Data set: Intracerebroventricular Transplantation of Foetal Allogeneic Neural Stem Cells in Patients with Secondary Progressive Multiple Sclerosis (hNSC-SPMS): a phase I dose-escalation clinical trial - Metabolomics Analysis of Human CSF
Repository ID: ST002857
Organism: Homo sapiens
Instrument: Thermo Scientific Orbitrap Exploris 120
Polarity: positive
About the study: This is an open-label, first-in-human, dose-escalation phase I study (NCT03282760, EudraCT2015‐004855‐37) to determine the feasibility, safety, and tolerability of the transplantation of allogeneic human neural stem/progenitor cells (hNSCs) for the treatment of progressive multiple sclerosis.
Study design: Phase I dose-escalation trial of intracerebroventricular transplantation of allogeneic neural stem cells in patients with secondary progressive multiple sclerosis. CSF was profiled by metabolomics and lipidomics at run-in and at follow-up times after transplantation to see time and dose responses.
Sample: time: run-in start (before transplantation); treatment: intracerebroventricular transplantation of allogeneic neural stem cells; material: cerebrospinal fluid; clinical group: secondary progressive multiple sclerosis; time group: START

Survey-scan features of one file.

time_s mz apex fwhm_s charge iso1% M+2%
120 369.2635 1.6e5 1 - - -
120 229.2162 1.5e5 1 - - -
120 272.2585 1.4e5 1 - - -
120 383.2042 9.3e4 9 - - -
120 323.1465 8.0e4 4 - - -
120 241.1799 6.9e4 9 - - -
120 708.1700 6.5e4 16 - - -
120 87.0805 6.4e4 2 - - -
120 288.2534 1.6e5 1 - - -
120 630.1920 1.6e5 13 - - -
120 130.5218 1.4e5 14 - - -
120 321.1672 9.2e4 6 - - -
120 230.1056 9.1e4 1 - - -
120 352.2459 6.4e4 2 - - -
120 305.1359 6.0e4 5 - - -
120 363.1780 5.8e4 9 - - -
120 147.9774 5.0e4 5 - - -
120 480.1574 5.0e4 11 - - -
120 508.8570 4.7e4 1 - - -
120 272.1857 4.5e4 2 - - -
120 212.1645 6.9e5 1 - - -
120 628.1952 4.9e5 14 - - -
120 361.0796 4.8e5 1 - - -
120 422.3114 2.9e5 1 - - -
120 288.2897 2.5e5 2 - - -
120 213.1418 2.1e5 9 - - -
120 703.5754 7.6e4 13 - - -
120 544.3463 6.1e4 1 - - -
120 334.2353 5.5e4 2 - - -
120 311.2204 5.5e4 14 - - -
121 171.1492 7.1e5 1 - - -
121 285.0945 4.4e5 1 - - -
121 167.0703 8.5e4 2 - - -
121 556.1726 8.3e4 15 - - -
121 287.1828 6.1e4 2 - - -
121 335.1830 5.8e4 11 - - -
121 239.1281 5.2e4 3 - - -
121 112.5198 4.7e4 9 - - -
121 221.1148 5.4e5 2 1 10 -
121 277.1409 1.3e5 6 - - -
121 297.1670 1.2e5 2 - - -
121 137.1074 9.2e4 1 - - -
121 346.1989 7.8e4 4 - - -
121 261.1098 6.9e4 3 - - -
121 275.1255 5.4e4 2 - - -
121 197.1173 5.3e4 4 - - -
121 217.0342 4.9e4 2 - - -
121 293.1959 5.3e5 1 - - -
121 145.0760 3.7e5 1 - - -
121 629.1955 2.8e5 14 - - -
121 555.1763 1.3e5 10 - - -
121 181.1223 1.3e5 4 - - -
121 310.2225 1.3e5 1 - - -
121 286.2740 1.2e5 2 - - -
121 246.1464 1.1e5 2 - - -
121 278.1726 8.1e4 2 - - -
121 595.2225 7.8e4 8 - - -
121 245.2111 6.7e4 5 - - -
121 263.1254 3.3e5 2 - - -
121 241.1435 1.3e5 2 - - -
121 364.2096 5.7e4 7 - - -
121 351.1780 5.6e4 9 - - -
121 174.0292 5.2e4 10 - - -
121 319.1517 5.0e4 4 - - -
121 311.1466 4.9e4 3 - - -
121 634.8766 4.8e4 3 - - -
121 286.2013 4.7e4 1 - - -
122 199.1304 3.7e5 1 - - -
122 186.1308 3.5e5 9 - - -
122 230.2478 2.7e5 1 - - -
122 306.2039 2.3e5 1 - - -
122 453.1885 7.2e4 2 - - -
122 541.1420 6.2e4 8 - - -
122 269.1380 5.4e4 1 - - -
122 242.1751 5.3e4 2 - - -
122 223.0966 2.0e5 1 - - -
122 181.0859 1.3e5 2 - - -
122 258.1700 1.0e5 1 - - -
122 271.1514 7.6e4 2 - - -
122 279.0393 5.9e5 1 - - -
122 227.2005 2.9e5 1 - - -
122 113.0711 2.4e5 1 - - -
122 101.0599 1.6e5 2 - - -
122 267.1928 1.5e5 1 - - -
122 191.1278 1.4e5 1 - - -
122 324.2150 7.8e4 2 - - -
123 538.1449 7.3e5 7 1 39 24
123 415.0524 5.4e5 2 1 26 15
123 252.1934 5.4e5 1 - - -
123 543.1004 4.1e5 7 1 37 -
123 357.0492 2.6e5 2 - - -
123 398.3408 1.9e5 6 - - -
123 237.1457 1.4e5 2 - - -
123 338.2666 1.3e5 1 - - -
123 397.8344 9.9e4 6 - - -
123 270.2063 6.4e4 1 - - -
123 339.1414 5.5e4 1 - - -
123 521.1184 3.9e5 8 1 41 -
123 233.1147 1.8e5 1 - - -
123 258.2063 1.7e5 1 - - -
123 265.1408 1.4e5 2 - - -
123 215.1641 1.3e5 2 - - -
123 240.1958 9.3e4 1 - - -
123 243.1577 7.9e4 4 - - -
123 442.3376 7.8e4 1 - - -
123 351.2143 5.7e4 11 - - -
123 223.1330 5.1e4 5 - - -
123 359.0461 4.6e4 1 - - -
123 209.1536 5.9e5 1 - - -
123 313.1622 3.3e5 1 - - -
123 785.6536 2.2e5 12 - - -
123 336.2509 2.0e5 2 - - -
123 311.1828 1.9e5 2 - - -
123 197.1536 1.8e5 2 - - -
123 99.0138 1.7e5 4 - - -
123 179.1430 1.7e5 2 - - -
123 296.2585 1.5e5 2 - - -
123 447.2930 1.2e5 1 - - -
123 161.1325 8.0e4 1 - - -
123 156.1383 7.4e4 2 - - -
123 349.1986 6.3e4 10 - - -
123 393.8318 6.0e4 7 - - -
123 191.1045 5.8e4 2 - - -
123 253.1800 5.3e4 2 - - -
123 141.1275 5.1e4 3 - - -
123 375.2118 5.4e5 2 - - -
123 130.5334 2.2e5 14 - - -
123 741.1959 1.9e5 14 - - -
123 255.1566 1.3e5 1 - - -
123 234.2217 9.4e4 1 - - -
124 248.1621 7.8e5 1 - - -
124 226.1801 4.1e5 1 - - -
124 158.9640 2.6e5 6 - - -
124 125.0962 1.5e5 1 - - -
124 287.2216 9.9e4 1 - - -
124 433.1706 6.0e4 1 - - -
124 281.1720 5.1e4 2 - - -
124 277.1283 9.0e5 1 - - -
124 235.1304 8.7e5 1 1 12 -
124 228.2686 5.6e5 2 1 18 -
124 302.3054 4.8e5 1 - - -
124 213.6004 3.8e5 2 2 22 -
124 387.2742 3.8e5 2 1 23 -
124 443.1993 1.9e5 2 - - -
124 277.2163 1.3e5 2 - - -
124 185.1172 1.1e5 1 - - -
124 411.1886 1.0e5 1 - - -
124 385.1674 8.1e4 1 - - -
124 420.2721 6.2e4 6 - - -
124 269.1385 5.6e4 7 - - -
124 337.2350 5.3e4 9 - - -
124 496.3401 4.7e4 1 - - -
124 339.0543 8.6e5 1 - - -
124 206.5127 5.6e5 1 - - -
124 361.0362 3.2e5 2 - - -
124 258.2792 3.1e5 1 - - -
124 85.0761 2.1e5 3 - - -
124 195.1379 2.0e5 1 - - -
124 407.0417 1.6e5 1 - - -
124 341.0512 1.5e5 1 - - -
124 340.0532 1.4e5 1 - - -
124 742.1964 1.3e5 12 1 66 35
124 322.0778 1.1e5 2 - - -
124 316.2846 1.1e5 2 - - -
124 370.9916 1.0e5 1 - - -
124 523.1152 1.0e5 8 - - -
124 746.6066 9.9e4 12 1 54 -
124 230.1751 9.8e4 2 - - -
124 327.1414 9.1e4 1 - - -
124 281.0512 8.0e4 2 - - -
124 338.3418 6.8e4 18 - - -
124 438.9791 6.5e4 1 - - -
124 101.0712 5.6e4 3 - - -
124 225.1849 5.4e4 6 - - -
124 155.9933 4.9e4 2 - - -
124 355.2776 4.8e4 6 - - -
124 200.0740 7.0e5 1 - - -
124 291.0877 3.9e5 1 - - -
124 256.2999 1.3e5 1 - - -
124 926.2702 9.2e4 7 - - -
124 205.0171 9.2e4 8 - - -
124 285.1309 6.5e4 1 - - -
124 709.1679 4.7e4 9 - - -
124 163.9905 4.6e4 9 - - -
125 413.2663 4.9e5 6 1 25 -
125 225.0436 3.9e5 2 - - -
125 373.2197 3.2e5 1 - - -
125 797.1622 1.8e5 10 - - -
125 199.1693 1.2e5 2 - - -
125 799.1604 9.7e4 10 1 66 -
125 366.2251 5.6e4 7 - - -
125 270.2064 4.9e4 1 - - -
125 400.3379 4.6e4 5 - - -
125 225.1961 1.8e5 1 - - -
125 293.1722 1.3e5 4 - - -
125 291.1566 1.1e5 5 - - -
125 149.0233 8.9e4 4 - - -
125 292.1883 6.8e4 4 - - -
125 247.1305 5.7e4 5 - - -
125 347.1829 5.1e4 4 - - -
125 804.2645 5.1e4 7 - - -
125 306.2040 4.6e4 4 - - -
125 391.2844 6.2e5 7 1 26 -
125 633.1506 4.7e5 18 1 49 35
125 463.2329 3.8e5 1 - - -
125 531.2204 3.2e5 1 - - -
125 161.0812 2.0e5 2 - - -
125 407.3460 2.0e5 6 - - -
125 406.3380 1.9e5 6 2 50 -
125 301.1985 1.5e5 2 - - -
125 545.0969 1.1e5 7 - - -
125 385.1834 8.0e4 2 - - -
125 214.2530 7.0e4 2 - - -
126 304.1883 4.3e5 1 - - -
126 814.6887 1.8e5 13 - - -
126 689.1623 1.5e5 3 - - -
126 397.3328 1.4e5 8 - - -
126 398.8423 1.3e5 7 2 38 -
126 786.6570 1.2e5 14 - - -
126 798.1629 1.2e5 6 - - -
126 813.6207 1.0e5 11 - - -
126 397.3245 9.8e4 12 - - -
126 561.1281 9.3e4 19 - - -
126 610.1847 8.3e4 9 - - -
126 155.1431 5.3e4 5 - - -
126 774.6015 4.7e4 4 - - -
126 239.1278 6.5e5 1 - - -
126 136.0216 6.4e5 1 - - -
126 113.0711 3.7e5 1 - - -
126 348.2146 3.2e5 3 1 20 -
126 265.1771 1.1e5 2 - - -
126 393.3302 1.1e5 6 - - -
126 691.1598 4.5e4 2 - - -
126 80.0495 1.8e5 6 - - -
126 435.2354 1.7e5 1 - - -
126 384.3248 1.5e5 6 2 50 -
126 294.2039 1.3e5 1 - - -
126 407.8476 1.2e5 6 - - -
126 272.2221 1.1e5 1 - - -
126 155.1067 1.1e5 2 - - -
126 925.2712 1.1e5 6 - - -
126 371.3166 1.0e5 8 - - -
126 433.2976 9.1e4 6 - - -
126 536.1656 7.2e4 7 - - -
126 270.3157 5.1e4 1 - - -
126 688.1620 3.4e5 3 - - -
126 273.2536 1.4e5 1 - - -
126 266.1517 1.4e5 1 - - -
126 268.1883 1.3e5 1 - - -
126 152.0706 8.8e4 2 - - -
126 505.3351 8.1e4 1 - - -
126 420.2898 5.1e4 8 - - -
127 211.1693 7.4e5 1 1 11 -
127 193.1587 7.0e5 1 1 11 -
127 175.1481 4.6e5 1 - - -
127 308.2221 2.3e5 2 - - -
127 812.6175 2.0e5 13 - - -
127 229.1798 1.8e5 1 - - -
127 257.1723 1.6e5 1 - - -
127 167.1067 1.3e5 1 - - -
127 133.1013 1.1e5 1 - - -
127 434.3058 1.0e5 11 - - -
127 796.6219 8.8e4 15 1 53 -
127 177.1273 6.4e4 3 - - -
127 285.1672 8.0e5 1 - - -
127 191.1641 3.7e5 1 - - -
127 139.1118 1.8e5 1 - - -
127 318.1652 1.2e5 1 - - -
127 157.1223 1.1e5 3 - - -
127 312.2533 1.1e5 4 - - -
127 540.8897 1.1e5 7 - - -
127 328.1206 9.8e4 1 - - -
127 454.1401 7.7e4 1 - - -
127 304.8943 9.0e5 1 - - -
127 207.0320 7.7e5 1 - - -
127 270.9777 7.4e5 1 - - -
127 80.9479 7.0e5 1 - - -
127 241.1410 6.9e5 1 - - -
127 498.9013 5.7e5 1 - - -
127 140.0683 5.6e5 1 - - -
127 264.1933 4.1e5 1 - - -
127 218.9198 4.0e5 1 - - -
127 372.8817 3.4e5 1 - - -
127 352.8976 3.2e5 1 - - -
127 180.9898 2.9e5 1 - - -
127 566.8889 2.9e5 2 - - -
127 440.8693 2.6e5 2 - - -
127 420.8851 2.3e5 4 - - -
127 810.5997 2.2e5 2 1 54 -
127 249.0585 1.7e5 1 - - -
127 242.2114 1.6e5 1 - - -
127 186.9809 1.6e5 1 - - -
127 377.0233 1.6e5 1 - - -
127 181.9882 1.6e5 1 - - -
127 474.9400 1.5e5 1 - - -
127 138.9954 1.5e5 1 - - -
127 834.5995 1.5e5 2 1 49 -
127 406.9525 1.4e5 1 - - -
127 634.8766 1.4e5 1 - - -
127 139.9633 1.3e5 1 - - -
127 488.8727 1.3e5 5 - - -
127 472.9021 1.2e5 4 - - -
127 284.9101 1.1e5 2 - - -
127 807.6358 1.1e5 2 1 62 -
127 508.8568 1.0e5 1 - - -
127 608.8773 1.0e5 6 - - -
127 354.8947 1.0e5 2 - - -
127 266.0870 9.6e4 1 - - -
127 411.2718 9.1e4 4 - - -
127 780.5521 8.8e4 2 - - -
127 799.6695 8.6e4 9 1 55 -
127 556.8600 8.4e4 7 - - -
127 702.8640 8.4e4 6 - - -
127 782.5683 7.2e4 2 - - -
127 493.2022 6.5e4 1 - - -
127 768.5879 6.4e4 1 - - -
127 815.6919 5.9e4 10 - - -
127 624.8479 5.9e4 3 - - -
127 808.5840 5.7e4 4 - - -
127 550.8449 4.8e4 3 - - -
127 653.1248 4.7e4 6 - - -
127 770.8515 4.5e4 7 - - -
127 263.0561 7.2e5 1 - - -
127 225.0429 5.6e5 1 - - -
127 811.6695 3.0e5 13 1 54 -
127 325.1985 1.9e5 2 - - -
127 265.0897 1.9e5 1 - - -
127 835.6672 1.7e5 2 1 57 -
127 833.6513 1.7e5 2 1 43 -
127 313.1986 1.3e5 1 - - -
127 758.5700 1.2e5 12 1 53 -
127 209.9461 1.0e5 2 - - -
127 786.6017 1.0e5 10 1 61 -
127 281.1056 9.3e4 1 - - -
127 450.3214 7.6e4 2 - - -
127 422.8821 6.7e4 9 - - -
127 784.5857 6.7e4 14 - - -
127 427.3895 5.6e4 2 - - -
127 482.8576 4.9e4 2 - - -
128 447.3106 3.6e5 1 - - -
128 788.6171 3.5e5 12 1 42 15
128 813.6854 3.3e5 13 - - -
128 695.1150 2.4e5 4 1 39 -
128 298.1107 1.9e5 1 - - -
128 336.2509 1.9e5 4 1 20 -
128 296.2584 1.3e5 3 - - -
128 151.1230 1.2e5 1 - - -
128 759.6380 9.5e4 10 1 36 -
128 760.5862 7.4e4 13 - - -
128 163.1117 4.9e4 3 - - -
128 313.2374 8.0e5 1 1 19 -
128 259.0941 7.7e5 2 1 13 -
128 375.2119 6.7e5 1 - - -
128 151.1118 3.8e5 1 - - -
128 109.0650 2.3e5 1 - - -
128 294.2428 2.3e5 3 1 26 -
128 443.1994 1.9e5 1 - - -
128 199.1805 1.1e5 2 - - -
128 404.2772 8.9e4 3 - - -
128 90.0078 6.4e4 3 - - -
128 267.1957 6.2e4 9 - - -
128 83.0605 9.2e5 1 - - -
128 301.0753 7.8e5 1 - - -
128 409.2562 7.5e5 2 1 25 -
128 239.2118 5.1e5 1 - - -
128 87.0918 2.5e5 1 - - -
128 209.1536 2.4e5 1 - - -
128 170.1539 2.1e5 1 - - -
128 182.1539 2.1e5 1 - - -
128 241.0743 2.0e5 2 - - -
128 690.1594 1.7e5 3 1 45 -
128 109.5218 1.3e5 4 - - -
128 276.2322 1.2e5 1 - - -
128 305.1723 1.2e5 4 - - -
128 258.2792 8.5e4 2 - - -
128 397.8345 7.0e4 4 - - -
128 384.8267 6.8e4 3 - - -
128 151.0754 6.2e4 2 - - -
128 212.1645 6.1e4 2 - - -
129 299.1041 8.5e5 1 - - -
129 154.9902 8.5e5 8 - - -
129 415.2117 6.6e5 1 - - -
129 693.1174 5.5e5 5 1 57 -
129 113.9638 4.6e5 8 - - -
129 110.5219 4.6e5 8 - - -
129 929.2259 2.8e5 6 1 75 63
129 304.2999 2.0e5 2 1 33 -
129 406.3380 1.5e5 4 2 56 -
129 99.0138 1.3e5 1 - - -
129 197.1536 1.3e5 1 - - -
129 150.0914 1.1e5 1 - - -
129 167.9985 4.7e4 2 - - -
129 121.9663 2.9e5 8 - - -
129 249.1461 2.2e5 5 - - -
129 97.5145 1.3e5 4 - - -
129 184.1696 1.2e5 1 - - -
129 393.2978 8.1e4 5 - - -
129 383.2590 4.9e4 3 - - -
129 776.2329 9.2e5 8 1 69 50
129 489.0713 7.1e5 2 1 32 19
